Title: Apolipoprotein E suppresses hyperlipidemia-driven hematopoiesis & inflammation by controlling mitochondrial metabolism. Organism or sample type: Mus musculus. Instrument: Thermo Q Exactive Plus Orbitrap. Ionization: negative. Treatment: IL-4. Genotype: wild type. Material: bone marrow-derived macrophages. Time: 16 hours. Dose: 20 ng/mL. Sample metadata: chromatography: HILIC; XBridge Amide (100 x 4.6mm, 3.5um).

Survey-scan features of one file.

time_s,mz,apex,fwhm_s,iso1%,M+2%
752,282.9485,1.5e5,10,-,-
752,132.9003,1.4e5,7,-,-
752,300.0494,1.3e5,17,-,-
752,163.0402,1.2e5,8,-,-
752,137.8921,1.2e5,7,-,-
752,229.0121,7.8e4,14,-,-
752,125.0247,7.5e4,22,-,-
752,154.9968,5.9e4,10,-,-
752,276.9406,5.8e4,8,-,-
754,238.8918,7.2e5,8,-,-
754,78.9593,5.6e5,9,-,-
754,270.9255,5.2e5,7,-,-
754,97.0595,4.4e5,7,-,-
754,336.8595,4.0e5,8,-,-
754,154.9190,3.4e5,10,-,-
754,168.0433,3.3e5,17,-,-
754,96.8604,3.2e5,8,-,-
754,116.9831,2.8e5,18,-,-
754,218.9054,2.8e5,8,-,-
754,254.9113,2.6e5,7,-,-
754,254.8656,1.5e5,8,-,-
754,260.9664,1.3e5,14,-,-
754,276.8477,1.1e5,7,-,-
754,226.9871,9.9e4,10,-,-
754,118.9423,9.7e4,8,-,-
754,358.8413,9.6e4,7,-,-
754,156.9160,8.6e4,10,-,-
754,215.0201,7.6e4,12,-,-
754,266.0885,6.5e4,25,-,-
755,97.9594,6.4e5,12,-,-
755,232.8835,4.9e5,10,-,-
755,314.8776,3.6e5,7,-,-
755,196.8856,3.1e5,8,-,-
755,256.9977,1.7e5,12,-,-
755,254.8946,1.6e5,7,-,-
755,194.8548,1.3e5,8,-,-
755,122.0249,9.4e4,40,-,-
755,135.0206,8.2e4,8,-,-
755,254.9494,7.5e4,12,-,-
757,195.9272,7.8e5,8,-,-
